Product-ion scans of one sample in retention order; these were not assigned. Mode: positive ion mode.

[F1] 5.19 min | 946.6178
mass/charge	Intensity
73.0321	5
80.0586	6
87.0483	13
89.0640	46
102.0722	21
113.0652	5
117.0967	7
124.0863	26
131.0762	11
133.0920	100
134.0956	6
146.1006	20
155.1062	16
168.1152	8
175.1046	9
177.1204	50
178.1241	4
190.1289	4
199.1345	7
219.1334	4
221.1487	14
265.1770	5

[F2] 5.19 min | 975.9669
mass/charge	Intensity
73.0322	4
80.0586	5
87.0483	13
89.0640	45
102.0724	18
113.0649	5
117.0965	8
124.0864	24
131.0764	9
133.0921	100
134.0954	6
146.1005	18
155.1062	14
159.1090	4
168.1149	9
175.1047	10
177.1205	51
190.1290	4
199.1346	7
219.1330	4
221.1487	14
265.1772	5

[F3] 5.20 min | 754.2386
mass/charge	Intensity
73.0317	12
80.0580	12
87.0478	15
89.0635	57
102.0718	32
111.0774	3
113.0643	5
115.0799	3
117.0957	7
124.0857	37
131.0756	8
133.0914	100
134.0948	7
146.0998	19
155.1055	14
159.1082	3
168.1139	6
175.1036	6
177.1195	42
178.1229	4
199.1335	4
221.1476	7

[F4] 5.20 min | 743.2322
mass/charge	Intensity
73.0317	12
80.0580	12
87.0477	15
89.0635	58
102.0719	35
111.0773	3
113.0642	4
115.0802	3
117.0956	6
124.0857	38
131.0754	8
133.0914	100
134.0949	7
146.0999	20
155.1055	15
159.1082	3
168.1139	7
175.1038	6
177.1194	41
178.1227	4
199.1334	4
221.1474	7

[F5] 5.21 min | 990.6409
mass/charge	Intensity
73.0321	4
80.0578	5
87.0477	14
89.0633	46
102.0718	18
113.0644	5
117.0957	9
124.0858	27
131.0758	9
133.0914	100
134.0945	7
146.0997	19
155.1055	16
159.1076	5
168.1136	9
175.1034	10
177.1195	52
178.1229	4
199.1335	7
219.1326	3
221.1474	14
265.1754	4

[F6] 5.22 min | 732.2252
mass/charge	Intensity
73.0318	12
80.0578	14
87.0476	16
89.0636	62
102.0717	35
111.0777	4
113.0639	4
115.0798	3
117.0963	6
124.0856	37
131.0759	8
133.0912	100
134.0951	6
146.0995	19
155.1057	14
168.1134	6
175.1036	6
177.1193	43
178.1230	3
190.1283	3
199.1334	4
221.1478	7

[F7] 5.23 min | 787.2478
mass/charge	Intensity
73.0306	10
80.0568	11
87.0465	14
89.0622	54
90.0657	3
102.0703	31
113.0625	5
115.0785	3
117.0941	7
124.0839	37
131.0737	8
133.0894	100
134.0930	7
146.0976	21
155.1031	15
159.1060	4
168.1113	7
175.1010	6
177.1168	43
178.1205	4
199.1307	5
221.1442	9

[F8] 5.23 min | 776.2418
mass/charge	Intensity
73.0306	10
80.0568	11
87.0465	13
89.0621	55
102.0703	32
111.0758	3
113.0628	5
115.0783	3
117.0940	7
124.0839	38
131.0735	8
133.0894	100
134.0929	6
146.0976	20
155.1031	16
159.1054	3
168.1114	6
175.1010	6
177.1169	43
178.1204	4
199.1308	4
221.1441	8

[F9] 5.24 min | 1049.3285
mass/charge	Intensity
80.0567	5
87.0466	13
89.0622	45
102.0704	16
113.0628	5
117.0942	8
124.0839	23
131.0737	10
133.0894	100
134.0931	6
146.0977	19
155.1032	14
159.1060	5
168.1113	9
175.1010	11
177.1170	54
178.1201	4
190.1255	4
199.1306	7
219.1285	5
221.1444	16
265.1720	6

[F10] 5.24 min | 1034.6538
mass/charge	Intensity
80.0569	5
87.0465	14
89.0621	43
102.0703	19
113.0625	5
117.0940	9
124.0839	23
131.0737	11
133.0893	100
134.0928	7
146.0976	18
155.1030	13
159.1062	4
161.1206	4
168.1115	10
175.1010	10
177.1167	54
178.1206	4
190.1249	4
199.1306	7
221.1444	15
265.1709	5

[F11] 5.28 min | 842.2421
mass/charge	Intensity
73.0271	9
80.0530	9
87.0423	15
89.0579	53
102.0654	27
113.0573	5
115.0728	3
117.0885	8
124.0779	35
131.0676	8
133.0830	100
134.0862	7
146.0905	22
155.0957	15
159.0982	4
168.1032	9
175.0926	7
177.1082	46
178.1119	4
199.1210	5
221.1334	10
265.1588	3

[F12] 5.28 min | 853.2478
mass/charge	Intensity
73.0271	8
80.0530	8
87.0424	14
89.0579	50
102.0654	26
113.0572	5
117.0884	8
124.0779	34
131.0674	8
133.0830	100
134.0862	7
146.0906	22
155.0956	15
159.0981	4
168.1032	8
175.0927	8
177.1083	48
178.1117	4
190.1160	3
199.1209	5
221.1336	11
265.1589	3

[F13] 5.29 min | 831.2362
mass/charge	Intensity
73.0269	8
80.0531	9
87.0422	14
89.0580	54
102.0653	30
113.0572	5
115.0726	3
117.0883	8
124.0779	36
131.0674	8
133.0830	100
134.0863	7
146.0905	22
155.0956	15
159.0981	4
168.1031	8
175.0926	8
177.1083	46
178.1115	4
190.1154	3
199.1207	5
221.1337	9

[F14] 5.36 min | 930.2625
mass/charge	Intensity
73.0246	6
80.0505	7
87.0395	14
89.0549	47
102.0620	24
113.0536	5
117.0846	9
124.0739	32
131.0631	9
133.0786	100
134.0820	6
146.0858	21
155.0906	14
159.0926	4
168.0978	10
175.0870	9
177.1025	49
178.1057	4
190.1102	4
199.1144	6
221.1263	13
265.1502	4

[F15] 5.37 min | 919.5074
mass/charge	Intensity
73.0244	6
80.0503	7
87.0394	14
89.0549	50
102.0619	25
113.0536	5
117.0846	8
124.0738	34
131.0630	9
133.0786	100
134.0817	6
146.0858	22
155.0902	14
159.0932	4
168.0978	10
175.0866	9
177.1025	48
178.1056	5
199.1143	5
219.1104	3
221.1268	12
265.1505	4

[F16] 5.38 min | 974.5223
mass/charge	Intensity
73.0236	6
80.0492	7
87.0382	15
89.0537	50
102.0606	21
113.0516	6
117.0830	9
124.0719	28
131.0611	10
133.0767	100
134.0802	7
146.0836	21
155.0882	13
159.0905	4
168.0952	10
175.0841	10
177.0998	51
178.1033	4
190.1067	5
199.1112	7
221.1229	14
265.1463	5

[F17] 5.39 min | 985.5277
mass/charge	Intensity
73.0236	6
80.0490	6
87.0381	15
89.0537	51
102.0605	20
113.0516	6
117.0828	9
124.0721	28
131.0611	10
133.0766	100
134.0800	6
144.0670	4
146.0835	21
155.0882	13
159.0905	5
168.0953	11
175.0843	11
177.0998	53
190.1073	5
199.1112	7
221.1230	15
265.1463	5

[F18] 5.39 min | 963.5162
mass/charge	Intensity
73.0236	5
80.0490	7
87.0382	14
89.0536	47
102.0606	20
113.0523	5
117.0828	9
124.0720	28
131.0614	9
133.0767	100
134.0799	6
144.0670	4
146.0835	22
155.0882	13
159.0903	4
168.0951	10
175.0841	9
177.0998	50
178.1027	4
199.1117	7
221.1229	14
265.1462	4

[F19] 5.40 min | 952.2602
mass/charge	Intensity
73.0237	5
80.0491	6
87.0384	15
89.0536	46
102.0603	22
113.0512	5
117.0827	9
124.0719	29
131.0612	9
133.0765	100
134.0801	6
146.0835	22
155.0879	14
159.0906	5
166.0785	5
168.0953	10
175.0843	9
177.0996	52
178.1033	5
190.1069	5
199.1114	6
221.1225	14

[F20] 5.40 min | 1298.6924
mass/charge	Intensity
87.0384	13
89.0537	45
102.0605	8
113.0518	7
117.0826	10
124.0719	11
131.0612	11
133.0767	100
134.0800	6
146.0835	11
155.0878	7
159.0898	6
161.1060	5
166.0782	6
168.0955	7
175.0843	12
177.0999	52
199.1114	5
219.1076	6
221.1233	17
265.1461	7
309.1699	5

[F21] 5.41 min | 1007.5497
mass/charge	Intensity
73.0245	5
80.0500	5
87.0389	15
89.0545	47
102.0617	18
113.0529	6
117.0837	10
124.0733	27
131.0622	9
133.0780	100
134.0811	6
144.0682	5
146.0851	20
155.0899	12
159.0922	5
166.0800	6
168.0970	9
175.0860	9
177.1014	52
199.1134	6
221.1253	14
265.1487	6

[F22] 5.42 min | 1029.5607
mass/charge	Intensity
73.0243	5
80.0499	6
87.0390	15
89.0545	49
102.0616	17
113.0528	6
117.0842	9
124.0732	24
131.0623	11
133.0780	100
134.0813	6
144.0681	6
146.0849	19
155.0896	12
166.0800	7
168.0969	9
175.0859	10
177.1017	52
188.0922	5
199.1133	7
221.1253	16
265.1485	6

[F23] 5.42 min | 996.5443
mass/charge	Intensity
80.0501	6
87.0390	14
89.0546	48
102.0617	19
113.0526	5
117.0841	9
124.0733	27
131.0626	10
133.0779	100
134.0813	7
144.0680	8
146.0848	20
155.0901	13
166.0802	8
168.0966	9
175.0862	9
177.1016	55
178.1047	5
188.0918	5
199.1131	8
221.1253	15
265.1492	5

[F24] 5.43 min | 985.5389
mass/charge	Intensity
73.0242	5
80.0502	5
87.0391	15
89.0546	49
102.0613	21
113.0531	6
117.0847	9
124.0734	27
131.0623	10
133.0781	100
134.0809	7
144.0686	9
146.0850	23
155.0896	13
159.0914	5
166.0800	8
168.0969	11
175.0863	10
177.1014	57
188.0918	6
199.1133	7
221.1254	15

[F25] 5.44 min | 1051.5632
mass/charge	Intensity
73.0239	5
87.0384	14
89.0538	48
102.0608	15
113.0523	6
117.0832	10
124.0723	21
131.0615	9
133.0770	100
134.0802	6
144.0670	10
146.0837	17
155.0886	11
159.0907	6
166.0790	11
168.0957	9
175.0848	11
177.1003	52
188.0909	6
199.1113	6
221.1236	17
265.1462	6

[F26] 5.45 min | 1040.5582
mass/charge	Intensity
87.0387	13
89.0538	48
102.0605	16
113.0524	6
117.0833	9
124.0721	24
131.0614	9
133.0769	100
134.0803	7
144.0673	9
146.0840	16
155.0887	10
166.0792	11
168.0955	11
175.0844	10
177.1004	54
188.0902	7
190.1073	6
199.1121	6
219.1087	5
221.1233	15
265.1470	6

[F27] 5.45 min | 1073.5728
mass/charge	Intensity
87.0382	13
89.0538	43
102.0608	14
113.0519	6
117.0831	9
124.0722	21
131.0618	10
133.0768	100
134.0804	6
144.0673	11
146.0838	16
155.0883	9
159.0903	5
166.0790	13
168.0952	9
175.0841	10
177.1001	54
188.0909	8
190.1072	5
199.1120	6
221.1236	16
265.1469	6

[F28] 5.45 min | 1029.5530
mass/charge	Intensity
87.0384	14
89.0540	47
102.0605	15
113.0526	6
117.0837	7
124.0721	24
131.0616	10
133.0768	100
134.0802	7
144.0669	11
146.0837	19
155.0886	9
166.0788	12
168.0954	10
175.0844	9
177.0998	55
188.0902	7
190.1068	5
199.1117	7
210.1026	7
221.1235	16
357.2566	6

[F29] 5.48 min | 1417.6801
mass/charge	Intensity
89.0550	2
133.0786	4
177.1023	2
339.2489	5
357.2583	100
358.2619	24
359.2640	4
375.2678	23
376.2717	6
473.2294	2
749.5281	4
750.5316	2
767.5361	8
768.5421	4
785.5453	3
786.5469	1
847.4858	4
848.4934	3
865.4968	6
866.5025	3
867.5015	1

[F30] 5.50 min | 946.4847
mass/charge	Intensity
87.0418	2
89.0570	7
102.0644	2
124.0770	3
133.0818	14
144.0718	3
146.0895	3
166.0843	2
168.1019	1
177.1061	8
188.0974	2
195.1325	2
210.1096	1
215.1718	1
221.1327	2
321.2486	2
339.2582	8
340.2605	2
357.2678	100
358.2711	24
359.2730	3
375.2782	5

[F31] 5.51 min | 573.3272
mass/charge	Intensity
73.0265	31
80.0520	20
87.0416	18
89.0570	77
90.0601	4
102.0644	42
115.0721	5
117.0875	5
124.0766	44
131.0653	7
133.0815	100
134.0854	6
144.0723	13
146.0892	17
155.0949	6
166.0851	8
168.1018	5
175.0888	5
177.1063	43
221.1318	9
437.2207	4
481.2473	5

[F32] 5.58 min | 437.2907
mass/charge	Intensity
83.0833	8
123.0401	15
123.0754	19
125.0920	9
173.1276	9
179.0992	9
191.0643	10
204.1694	92
205.1740	15
209.0768	9
211.0900	8
258.1790	10
267.2003	80
268.2043	23
275.2055	8
276.1894	100
277.1888	11
321.2094	22
339.2194	57
340.2228	10
397.2616	34
437.2933	19

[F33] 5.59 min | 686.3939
mass/charge	Intensity
73.0268	15
80.0528	13
87.0420	18
89.0578	71
102.0651	39
113.0569	5
117.0884	7
124.0779	39
131.0669	8
133.0829	100
134.0860	6
144.0732	21
146.0902	25
155.0945	8
166.0866	17
168.1033	10
175.0921	6
177.1082	53
178.1120	6
188.0980	9
210.1113	7
221.1342	14

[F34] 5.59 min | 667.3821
mass/charge	Intensity
73.0270	15
80.0526	13
87.0421	20
89.0578	67
102.0653	31
117.0879	6
124.0777	39
131.0666	7
133.0828	100
134.0858	6
144.0736	19
146.0903	18
155.0948	9
166.0859	21
168.1042	9
177.1084	52
178.1107	5
188.0987	10
210.1105	5
221.1339	13
437.2234	5
657.3504	6

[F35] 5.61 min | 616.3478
mass/charge	Intensity
73.0262	18
80.0516	13
87.0410	14
89.0564	61
102.0645	34
124.0761	31
131.0653	6
133.0812	100
134.0841	8
144.0717	15
146.0885	17
155.0931	7
166.0841	15
168.1005	10
175.0878	7
177.1059	44
188.0963	10
202.0768	11
210.1073	7
221.1311	10
313.1417	19
325.1400	7

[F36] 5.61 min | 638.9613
mass/charge	Intensity
73.0261	20
80.0519	16
87.0412	21
89.0565	73
102.0641	37
113.0553	5
115.0707	5
117.0876	6
124.0762	45
131.0647	7
133.0809	100
134.0844	6
144.0718	13
146.0882	19
155.0940	10
166.0838	11
168.1008	6
175.0891	5
177.1057	44
188.0962	5
221.1309	11
481.2437	5

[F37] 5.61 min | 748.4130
mass/charge	Intensity
73.0257	11
80.0518	8
87.0412	13
89.0567	61
102.0639	29
117.0865	8
124.0763	33
131.0654	6
133.0811	100
134.0843	6
144.0714	17
146.0885	26
155.0934	11
166.0841	18
168.1007	9
175.0895	7
177.1058	53
188.0971	12
190.1140	5
210.1096	8
221.1301	13
232.1201	7

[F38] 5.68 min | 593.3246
mass/charge	Intensity
73.0276	2
80.0534	1
87.0428	1
89.0585	5
102.0661	2
124.0749	7
133.0838	6
146.0914	1
164.0683	1
166.0850	1
177.1090	2
180.0992	100
181.1025	11
303.1658	47
304.1690	9
305.1720	1
343.1605	11
344.1669	9
345.1711	2
468.2422	7
469.2463	2

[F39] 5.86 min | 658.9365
mass/charge	Intensity
73.0258	27
80.0518	19
87.0407	20
89.0565	68
102.0638	47
113.0554	6
117.0866	7
124.0759	51
131.0650	7
133.0810	100
134.0846	6
144.0710	10
146.0882	25
155.0927	9
159.0955	4
166.0838	8
168.1009	8
175.0903	5
177.1056	45
188.0954	5
190.1130	5
221.1299	9

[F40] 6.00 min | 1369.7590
mass/charge	Intensity
135.1160	1
163.1459	1
169.1218	1
177.1604	1
191.1760	1
209.1529	1
223.1681	2
249.1839	2
263.1973	1
323.2710	7
324.2725	1
341.2814	14
342.2860	3
357.2761	2
359.2911	100
360.2949	24
361.2987	3
699.5657	7
700.5710	4
717.5691	5
718.5781	4
719.5807	1

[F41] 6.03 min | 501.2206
mass/charge	Intensity
97.0631	17
113.0579	10
123.0400	17
123.0787	11
124.0804	12
137.0578	12
139.0707	9
142.9363	100
159.1161	11
165.0869	9
173.0796	8
177.0865	10
181.0806	22
187.1080	8
197.0750	13
237.1059	19
251.1240	11
253.1023	11
255.1149	11
277.0944	8
437.2994	12
469.2811	9

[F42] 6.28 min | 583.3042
mass/charge	Intensity
89.0611	12
97.0642	7
123.0417	13
124.0812	10
133.0866	19
137.0569	9
142.9384	43
181.0829	8
193.0821	9
197.0773	8
209.0773	11
221.1131	6
237.1087	10
265.1071	7
267.1212	30
269.1361	9
295.1137	7
295.1542	6
309.1309	8
337.1048	100
338.1072	22
583.3067	71

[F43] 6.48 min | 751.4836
mass/charge	Intensity
89.0591	2
97.0678	2
123.0434	3
123.0790	2
133.0852	2
163.0742	1
177.1129	2
179.1031	2
181.0851	2
197.0806	1
211.0956	2
237.1104	2
255.1209	2
269.1346	1
271.1135	1
311.1508	1
481.2543	1
521.2632	1
679.4631	10
680.4660	4
681.4712	1
751.4853	100

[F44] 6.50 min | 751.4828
mass/charge	Intensity
89.0611	3
98.9839	6
123.0407	2
123.0800	2
133.0870	2
137.0961	2
139.0760	2
173.0213	12
181.0863	2
183.0633	2
195.1037	2
197.0787	3
209.0788	2
211.0947	2
223.0963	2
235.1319	2
381.3519	5
399.3659	4
400.3707	2
679.4660	11
680.4583	2
751.4838	100

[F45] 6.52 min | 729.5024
mass/charge	Intensity
97.0655	21
117.0907	20
121.0642	14
123.0418	42
123.0799	20
131.0697	100
133.0853	37
137.0589	23
177.1109	15
181.0860	27
193.0850	14
195.0991	14
197.0785	32
209.0798	42
211.0961	17
237.1113	25
253.1072	22
255.1208	16
267.1208	23
329.1575	15
357.1550	15
415.1928	17

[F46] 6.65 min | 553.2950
mass/charge	Intensity
97.0679	9
123.0414	25
123.0806	13
137.0581	13
142.9387	100
169.0851	12
177.1127	10
179.0663	14
181.0830	18
195.0996	19
197.0795	11
209.0805	13
221.1135	9
235.1324	9
237.1113	14
251.1261	11
253.1051	10
267.1237	9
283.1208	10
295.1180	15
309.1339	15
311.1481	13

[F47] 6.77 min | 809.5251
mass/charge	Intensity
99.0434	3
123.0436	4
123.0815	3
131.0714	3
133.0884	2
137.0565	3
157.0842	2
165.0892	3
179.0672	2
181.0852	3
197.0803	4
209.0765	3
211.0929	3
223.0962	2
255.1188	3
313.1631	2
343.1709	3
387.2039	2
403.1883	2
737.5090	5
738.5011	2
809.5249	100

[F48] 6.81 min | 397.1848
mass/charge	Intensity
95.0851	11
109.1012	18
113.0596	10
123.0421	13
123.0795	16
135.0821	7
137.0983	12
139.0083	11
181.0836	12
183.0635	9
193.0851	12
207.0991	8
209.0791	27
223.0959	9
225.0767	9
237.1108	15
251.1311	7
265.1053	8
267.1198	8
283.1191	8
296.2953	100
297.2976	8

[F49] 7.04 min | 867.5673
mass/charge	Intensity
89.0603	3
99.0444	2
123.0417	7
123.0786	3
137.0588	5
181.0840	4
195.0991	3
197.0809	3
209.0791	3
211.0932	2
251.1292	3
253.1024	3
267.1207	3
271.1156	3
309.1653	3
337.1619	2
415.1935	3
451.2315	2
469.2319	3
795.5471	3
796.5536	4
867.5671	100

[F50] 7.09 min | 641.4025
mass/charge	Intensity
89.0595	8
113.0595	5
123.0424	10
123.0807	7
133.0857	12
137.0551	5
144.0766	8
163.0746	5
164.0787	7
177.1120	7
181.0834	8
197.0780	8
209.0805	8
253.1010	6
255.1219	6
267.1201	6
271.1100	6
295.1518	12
329.1571	6
341.1578	11
369.1912	10
641.4033	100

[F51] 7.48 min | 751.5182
mass/charge	Intensity
97.0646	1
123.0418	4
133.0866	1
137.0582	2
181.0808	1
197.0787	1
209.0775	1
211.0931	2
223.0948	1
237.1162	1
255.1206	2
267.1236	1
269.2470	1
293.1758	1
295.1524	1
307.1483	1
323.1490	1
367.1757	1
379.1740	1
749.3509	1
749.4322	1
751.5187	100

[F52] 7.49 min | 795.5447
mass/charge	Intensity
97.0652	1
123.0422	2
133.0883	1
137.0582	2
137.0961	1
181.0838	2
193.0836	2
195.0985	2
197.0779	2
209.0814	1
211.0961	2
223.0953	1
237.1072	2
251.1280	1
255.1221	1
309.1335	1
403.1997	1
415.2013	1
417.2126	1
477.2290	1
793.4280	2
795.5467	100

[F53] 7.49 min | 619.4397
mass/charge	Intensity
123.0414	3
123.0803	2
133.0855	2
181.0835	2
197.0775	3
255.1186	1
329.1584	1
329.9594	1
331.9537	2
351.9627	1
353.9540	1
393.9721	4
413.9770	4
415.9699	2
455.9873	5
475.9968	4
477.9890	9
478.9900	1
540.0065	24
541.0125	2
558.0186	7
619.4401	100

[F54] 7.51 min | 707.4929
mass/charge	Intensity
123.0421	2
123.0804	1
133.0862	1
177.1127	1
181.0835	2
193.0861	1
195.0997	1
209.0773	2
211.0967	1
237.1120	1
255.1179	2
265.1050	1
267.1208	1
271.1178	1
283.1139	1
295.1513	1
329.1571	1
686.5229	1
687.0319	1
705.3696	1
705.4666	1
707.4926	100

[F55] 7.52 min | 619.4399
mass/charge	Intensity
123.0423	2
123.0799	1
133.0850	1
181.0850	1
197.0794	1
209.0794	1
289.9417	1
290.9255	1
329.1572	1
331.9552	2
351.9599	2
393.9704	3
413.9768	2
414.9630	1
415.9768	3
455.9865	4
475.9945	5
477.9907	8
540.0063	20
541.0106	2
558.0167	7
619.4409	100

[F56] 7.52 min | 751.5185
mass/charge	Intensity
123.0421	3
131.0700	1
133.0871	1
137.0580	2
139.0742	1
177.1129	1
181.0831	2
195.0995	1
197.0800	1
209.0771	1
211.0949	1
223.0910	1
237.1069	2
251.1227	1
255.1248	1
267.1214	1
309.1324	1
329.1603	2
403.1934	1
415.1967	1
748.4126	1
751.5182	100

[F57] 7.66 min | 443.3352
mass/charge	Intensity
81.0717	1
95.0864	4
97.0652	2
107.0845	1
109.0639	1
109.0999	2
119.0870	2
121.1002	1
123.0410	3
123.0796	2
133.1001	1
137.0575	2
137.0971	5
149.1332	1
161.1320	1
163.0768	1
165.0909	84
166.0943	7
181.0826	2
197.0771	1
255.1190	1
443.3351	100

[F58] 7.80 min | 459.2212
mass/charge	Intensity
97.0649	15
99.0433	10
123.0419	20
123.0797	14
133.1005	9
137.0571	18
137.0959	12
165.0507	9
165.0901	77
179.0670	10
179.1026	10
181.0863	16
183.0616	9
193.0836	10
197.0784	25
203.1080	9
255.1220	20
256.1232	8
269.1379	11
329.1575	9
457.3042	11
457.3498	100

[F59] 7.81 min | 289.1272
mass/charge	Intensity
93.0696	17
97.0664	13
109.0652	7
109.1039	7
123.0809	19
123.1143	9
125.0567	6
139.0136	7
149.0964	6
151.0744	6
163.1105	6
177.0893	7
243.1297	6
289.1247	100

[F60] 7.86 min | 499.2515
mass/charge	Intensity
97.0641	36
109.1002	30
123.0421	85
123.0817	31
137.0574	49
137.0949	29
138.0647	34
139.0736	37
181.0827	100
183.0628	34
193.0822	33
195.1005	46
197.0759	64
207.0980	30
209.0769	39
223.0943	40
237.1100	54
253.1413	41
255.1224	57
267.1218	32
293.1706	33
309.1695	29

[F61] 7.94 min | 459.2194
mass/charge	Intensity
97.0635	11
101.0605	13
123.0415	32
123.0804	19
135.0796	10
137.0573	27
138.0653	12
139.0755	17
151.0739	11
153.0540	12
165.0918	36
179.1077	10
181.0838	13
183.0611	12
193.0822	11
197.0807	27
253.1056	12
253.1389	11
255.1202	25
267.1201	13
269.1349	13
457.3508	100

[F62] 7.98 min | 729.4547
mass/charge	Intensity
123.0413	17
131.0700	16
137.0561	14
181.0830	11
183.0634	7
197.0804	8
209.0791	15
211.0934	10
223.0931	8
237.1116	10
283.1137	8
295.1526	8
329.1579	7
341.1540	7
369.1896	9
385.1848	10
443.2285	7
693.4387	14
693.9430	10
694.4449	9
727.3458	7
729.4506	100

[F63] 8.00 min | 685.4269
mass/charge	Intensity
123.0412	14
123.0792	8
131.0707	15
137.0576	14
144.0767	7
179.0668	7
181.0833	13
197.0795	9
209.0775	13
223.0940	8
237.1104	9
253.1026	7
255.1205	8
283.1151	6
311.1449	6
323.1449	7
329.1543	9
387.1996	6
649.4164	16
649.9138	10
650.4169	6
685.4247	100

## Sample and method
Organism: Homo sapiens
MS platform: maXis
Study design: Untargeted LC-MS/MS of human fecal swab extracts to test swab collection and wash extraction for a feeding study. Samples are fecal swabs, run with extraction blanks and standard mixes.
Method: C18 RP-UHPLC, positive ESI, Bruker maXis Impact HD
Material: feces (swab extract)
Extract: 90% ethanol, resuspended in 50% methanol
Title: feeding study
